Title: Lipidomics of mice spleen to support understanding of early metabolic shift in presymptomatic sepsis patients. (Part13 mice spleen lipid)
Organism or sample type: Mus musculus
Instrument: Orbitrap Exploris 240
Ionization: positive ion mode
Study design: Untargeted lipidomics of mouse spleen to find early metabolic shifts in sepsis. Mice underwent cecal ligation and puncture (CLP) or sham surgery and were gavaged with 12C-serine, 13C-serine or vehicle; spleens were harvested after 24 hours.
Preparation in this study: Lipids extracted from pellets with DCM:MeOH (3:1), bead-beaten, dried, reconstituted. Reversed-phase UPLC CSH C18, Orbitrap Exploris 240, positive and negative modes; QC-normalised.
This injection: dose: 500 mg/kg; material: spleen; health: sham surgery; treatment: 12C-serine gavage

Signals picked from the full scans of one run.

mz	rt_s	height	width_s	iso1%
778.211	197	6.0e5	4	74
470.421	197	2.7e5	3	-
505.085	197	2.4e5	4	33
649.124	197	2.0e5	6	-
804.489	197	1.7e5	42	42
521.118	198	5.3e5	4	42
569.192	198	4.2e5	3	51
552.447	198	3.6e5	3	28
658.226	198	2.5e5	3	28
614.484	198	1.8e5	41	39
632.192	198	1.7e5	5	-
522.436	198	2.0e5	4	39
505.390	199	3.1e5	3	46
402.358	199	2.4e5	5	-
763.606	200	1.5e6	3	43
241.180	200	8.8e5	3	16
388.342	200	8.0e5	3	25
414.358	200	2.7e5	3	24
570.458	200	2.5e5	42	-
992.745	200	2.2e5	4	51
556.442	200	2.1e5	33	-
529.345	200	1.7e5	3	-
593.158	200	4.5e5	5	60
602.432	200	2.6e5	3	38
508.421	201	2.5e5	3	27
948.720	201	1.8e5	3	57
588.447	202	2.5e5	3	48
483.377	202	2.0e5	5	61
593.403	202	1.8e5	3	32
452.446	204	9.7e5	4	33
778.211	204	3.0e5	5	69
524.130	204	1.8e5	4	-
904.694	204	1.8e5	4	60
297.082	206	1.4e6	4	-
355.070	206	8.9e5	4	26
506.209	206	3.5e5	3	34
298.082	206	3.3e5	3	-
499.107	206	3.0e5	3	44
461.151	206	2.9e5	4	44
340.285	206	2.5e5	3	-
281.051	206	2.1e5	4	-
221.084	206	1.8e5	3	-
299.078	206	1.8e5	4	-
299.062	206	7.3e5	4	-
431.068	206	5.8e5	3	40
611.167	206	2.8e5	4	-
759.566	206	2.5e5	5	51
671.243	206	2.3e5	5	-
633.147	206	1.9e5	3	-
538.145	207	1.9e6	4	50
656.226	207	1.3e6	3	60
593.158	207	7.1e5	4	57
521.118	207	7.0e5	3	48
860.667	207	2.6e5	4	66
684.257	207	2.5e5	3	65
649.124	207	2.4e5	4	66
429.089	207	2.2e5	4	-
612.166	207	2.1e5	4	-
214.918	207	1.8e5	29	-
595.135	208	9.6e5	4	60
672.219	208	8.8e5	4	55
635.128	208	8.2e5	4	53
651.101	208	6.0e5	4	52
686.234	208	2.4e5	4	-
523.095	208	2.0e5	3	-
687.236	208	1.8e5	3	-
875.295	208	1.7e5	4	76
812.567	208	2.4e5	3	46
338.342	208	2.3e5	4	25
816.641	210	2.5e5	4	52
512.467	211	4.5e5	4	33
558.406	211	4.4e5	4	44
485.318	211	1.9e5	4	33
690.140	212	2.2e5	4	71
473.318	213	1.2e6	4	31
772.614	213	2.8e5	5	48
532.392	213	2.3e5	4	40
584.452	214	5.6e5	3	39
518.376	214	4.8e5	3	35
526.431	214	2.7e5	42	33
566.176	214	1.8e6	3	53
299.062	214	8.7e5	5	-
223.064	214	6.1e5	5	-
580.192	214	5.4e5	3	35
300.061	214	1.9e5	4	-
559.074	215	3.8e5	3	36
503.107	215	3.6e5	3	28
281.051	215	2.3e5	5	-
225.043	215	1.8e5	5	-
688.198	216	2.1e5	4	-
350.892	216	1.9e5	29	-
728.588	216	3.2e5	4	34
355.070	217	4.3e5	4	29
478.178	217	3.7e5	4	48
362.298	218	1.6e6	5	46
688.162	218	2.7e5	5	59
282.905	219	2.1e5	30	-
694.417	219	1.9e5	4	46
562.402	220	1.3e6	4	35
489.313	220	5.3e5	4	28
534.371	220	2.7e5	4	34
481.284	221	1.5e6	3	29
497.258	221	7.9e5	3	30
490.345	221	2.0e5	3	-
546.407	222	6.9e5	3	-
502.345	222	6.4e5	3	37
519.139	224	2.1e6	4	-
227.452	224	1.3e6	3	-
743.239	225	1.6e6	4	-
227.449	225	1.3e6	4	-
746.224	226	1.3e6	6	-
248.058	226	9.7e5	3	-
633.151	227	1.6e6	4	-
649.123	227	1.3e6	5	-
656.226	228	1.4e6	3	62
521.118	228	1.3e6	3	-
651.122	228	5.9e5	3	-
670.242	228	8.1e5	3	-
388.254	228	2.9e5	25	-
596.509	229	4.2e5	3	-
239.149	229	1.9e5	54	-
558.406	230	3.0e5	4	-
375.283	230	2.3e5	3	-
499.333	231	1.3e6	5	35
544.391	231	4.6e5	5	-
354.409	232	1.5e6	5	27
419.350	232	2.2e5	5	32
669.155	233	2.4e5	3	59
734.225	233	1.9e5	3	32
552.483	234	2.9e5	4	32
360.324	235	1.5e6	5	19
560.423	235	5.6e5	5	36
860.544	235	5.4e5	5	48
321.315	235	4.7e5	4	23
422.294	235	4.7e5	5	27
487.333	235	2.8e5	4	33
697.658	235	2.6e5	5	63
376.298	235	2.5e5	5	30
744.225	237	2.3e5	4	46
375.283	237	1.7e5	4	-
508.457	239	2.1e5	5	32
886.559	241	2.7e5	3	53
594.158	241	2.0e5	5	50
371.240	241	3.4e5	5	22
593.158	241	3.0e5	5	-
513.349	242	1.3e6	4	34
669.155	242	1.1e6	4	64
760.255	242	9.4e5	4	75
822.147	242	6.7e5	5	81
706.194	242	6.0e5	4	51
558.405	242	5.4e5	4	34
214.918	242	2.0e5	54	-
732.222	243	1.4e6	4	67
746.238	243	5.0e5	5	61
709.147	243	4.9e5	5	62
572.421	243	4.0e5	4	33
725.121	243	2.6e5	5	59
836.544	243	1.1e6	5	51
819.517	243	2.0e5	5	49
515.479	244	1.9e5	5	33
538.181	245	9.0e5	5	52
398.399	245	5.0e5	5	30
470.420	245	2.0e6	4	30
543.510	245	9.5e5	4	36
492.403	245	9.3e5	5	33
852.230	245	5.3e5	5	71
460.364	245	2.2e5	5	29
508.376	245	1.7e5	4	-
471.300	246	2.3e5	4	-
464.430	246	1.8e5	4	-
730.245	247	1.5e6	5	75
595.136	247	1.4e6	5	55
505.086	247	6.0e5	5	46
707.169	247	3.8e5	4	-
675.676	247	3.0e5	4	48
489.313	247	2.1e5	4	-
686.186	247	2.1e5	5	-
360.324	247	1.7e5	5	-
312.326	247	6.1e5	4	-
706.211	247	4.9e5	7	43
723.143	247	3.6e5	5	57
577.126	247	3.2e5	4	47
708.169	247	2.9e5	5	61
685.186	247	2.8e5	4	-
489.055	247	2.6e5	3	43
746.261	247	1.8e5	5	-
297.279	247	1.7e5	4	-
601.181	249	2.3e5	3	-
536.165	249	2.0e5	5	-
720.540	249	1.8e5	6	114
623.235	249	1.7e5	4	-
503.107	249	6.7e5	5	-
299.062	249	5.7e5	4	25
598.148	249	4.7e5	6	-
504.107	249	4.1e5	4	49
599.149	249	3.7e5	4	-
617.153	249	3.6e5	4	53
203.086	249	2.7e5	5	-
600.146	249	2.4e5	5	35
304.300	249	2.2e5	55	-
373.099	249	1.9e5	5	-
579.196	249	1.8e5	3	-
238.099	249	1.8e5	53	-
638.271	250	6.6e5	5	65
336.260	250	3.9e5	4	53
593.158	250	3.1e5	6	-
656.226	250	2.7e5	13	-
1006.768	251	6.6e5	5	61
934.640	251	3.3e5	3	64
955.569	251	2.2e5	3	67
822.147	251	6.7e5	4	80
642.211	252	9.9e5	4	56
538.447	253	1.8e5	5	31
586.438	253	2.7e5	7	39
852.230	255	2.8e5	5	-
854.229	255	1.7e5	6	-
758.276	255	2.7e5	5	73
685.186	255	1.9e5	5	-
812.544	257	1.2e6	5	46
795.517	257	2.9e5	5	48
817.499	257	1.7e5	5	55
538.181	258	7.4e5	5	52
429.089	259	1.9e5	14	42
598.148	259	2.4e5	5	50
808.223	260	3.0e5	8	52
856.512	260	2.8e5	5	52
886.559	260	2.2e5	5	62
698.499	261	3.9e5	4	54
726.530	261	1.8e6	4	52
670.468	261	1.2e6	4	45
838.559	261	3.2e5	5	49
712.515	261	2.6e5	5	45
822.147	262	8.5e5	5	74
714.250	262	3.4e5	5	59
574.439	262	3.0e5	5	32
223.064	262	1.8e5	15	-
727.143	263	4.8e5	7	67
804.227	263	7.0e5	7	75
818.241	263	3.5e5	7	66
790.212	264	1.9e6	7	72
783.110	264	8.7e5	5	70
503.887	264	7.6e5	5	58
853.231	264	2.4e5	5	-
667.177	265	5.2e5	8	68
1006.769	265	2.3e5	5	79
771.517	265	4.0e5	5	48
780.191	265	3.8e5	10	77
496.473	265	3.1e5	5	35
337.274	265	2.4e5	5	22
758.276	265	2.2e5	7	57
836.254	265	2.0e5	5	64
793.498	265	1.9e5	5	43
788.544	266	1.2e6	5	44
445.120	267	1.6e6	5	37
580.228	268	7.2e5	5	57
355.070	268	4.5e5	5	28
972.163	268	3.7e5	9	88
239.095	268	2.8e5	5	-
221.084	268	2.6e5	5	-
535.170	268	2.4e5	5	54
573.126	268	2.3e5	4	50
422.399	269	1.5e6	5	30
843.601	270	9.1e5	5	57
857.615	270	7.5e5	4	56
842.578	270	5.0e5	4	-
828.566	270	3.1e5	3	-
815.567	270	2.4e5	3	39
827.566	270	2.3e5	3	-
806.507	270	1.8e5	5	59
482.405	273	2.1e5	54	34
640.195	273	1.2e6	5	56
823.604	273	6.7e5	5	59
299.062	273	3.9e5	5	26
297.082	273	3.9e5	6	24
412.306	273	3.5e5	4	31
501.390	273	2.1e5	4	-
586.438	273	1.8e5	5	-
654.210	274	2.7e5	5	62
736.543	275	3.0e5	5	44
203.086	275	1.7e5	9	-
658.439	276	8.6e5	5	46
630.408	276	2.0e5	4	36
585.349	276	3.5e5	5	47
832.510	276	2.5e5	7	58
743.175	278	2.1e5	5	73
806.243	278	2.0e5	6	69
888.575	280	3.9e5	5	52
447.119	282	4.0e5	2	-
429.089	285	2.0e6	5	-
225.043	285	1.7e6	5	-
503.108	285	1.3e6	6	-
519.139	285	1.1e6	5	-
285.009	285	8.3e5	6	-
268.978	286	1.9e6	4	-
227.450	286	1.4e6	5	-
297.082	286	9.9e5	6	-
817.259	286	1.8e6	5	-
359.028	286	1.7e6	6	-
223.063	287	1.6e6	5	-
792.246	287	1.6e6	6	-
653.441	288	1.4e6	4	-
802.158	288	8.3e5	6	-
698.499	289	1.9e6	5	54
712.515	289	1.1e6	4	49
705.212	290	3.4e5	5	-
838.559	291	1.1e6	7	53
554.196	291	7.7e5	5	28
912.197	291	3.8e5	3	92
447.118	291	2.2e5	5	-
376.313	292	9.7e5	5	45
628.195	292	3.2e5	39	-
573.126	292	2.2e5	3	-
828.554	292	1.9e5	6	-
751.620	292	1.5e6	5	50
588.454	292	5.2e5	4	38
515.365	292	2.5e5	5	35
482.405	292	2.3e5	76	-
608.466	294	2.1e5	7	36
804.227	295	3.3e5	5	-
790.211	295	2.1e6	5	73
745.154	295	1.2e6	5	62
783.110	295	8.1e5	5	79
805.224	295	3.5e5	4	56
818.240	295	2.7e5	6	69
864.575	296	5.2e5	5	53
614.468	296	2.2e5	5	38
283.175	296	1.8e5	76	-
738.523	296	1.8e5	9	48
288.922	297	2.6e5	76	-
836.199	297	1.4e6	5	76
752.546	297	4.6e5	5	55
696.483	297	3.8e5	5	50
430.653	298	2.8e5	6	65
645.476	299	5.9e5	7	87
624.254	300	1.9e5	5	55
519.139	301	9.8e5	5	48
503.108	301	4.8e5	5	47
878.570	303	3.6e5	5	67
804.554	304	6.0e5	7	49
675.544	305	2.2e5	6	39
566.213	306	3.4e5	5	53
469.365	306	2.9e5	5	-
822.146	306	2.1e5	5	78
470.369	306	1.8e5	9	19
448.391	306	1.8e5	5	40
429.373	307	4.6e5	5	45
972.164	307	2.6e5	8	97
840.575	307	7.4e5	5	50
814.559	309	7.0e5	6	48
797.533	309	1.9e5	6	44
535.170	309	5.3e5	5	56
684.455	309	2.6e5	5	46
366.373	309	2.3e5	5	23
552.197	310	2.9e5	7	46
778.538	311	4.2e5	7	46
599.365	311	1.9e5	13	50
900.560	311	1.7e5	5	50
788.543	311	1.8e5	5	47
926.249	312	3.8e5	5	84
672.454	312	3.5e5	14	51
678.507	313	4.8e5	7	42
650.470	313	3.6e5	6	47
669.155	315	8.5e5	5	64
707.112	315	1.7e5	5	54
714.215	316	2.7e5	5	62
645.475	316	1.9e5	5	79
780.554	317	7.7e5	7	45
745.154	317	3.2e5	6	72
783.110	318	1.9e6	5	68
767.135	318	1.4e6	5	73
672.166	318	3.2e5	8	-
763.545	318	3.0e5	5	53
673.168	318	2.3e5	7	-
788.195	318	2.0e5	5	75
776.195	318	1.8e5	5	-
818.242	319	1.0e6	6	77
701.560	319	1.2e6	7	50
445.120	319	9.7e5	11	41
462.147	320	1.6e6	7	43
790.559	320	1.4e6	7	49
612.200	320	1.1e6	8	62
773.532	320	6.5e5	6	43
795.515	320	2.7e5	7	41
339.289	321	2.1e5	7	21
804.553	323	1.5e6	8	49
808.512	323	9.0e5	7	51
426.431	324	5.2e5	5	31
926.249	324	2.6e5	5	71
577.126	324	2.4e5	5	-
304.300	324	2.3e5	76	-
804.265	324	2.0e5	7	56
914.681	324	1.9e5	7	-
752.538	324	1.8e5	5	-
753.542	324	1.7e5	7	-
912.197	325	2.0e6	5	85
704.523	325	1.4e6	8	36
712.292	325	7.8e5	5	59
940.229	325	6.9e5	6	79
970.259	325	3.9e5	5	50
969.261	325	3.7e5	6	-
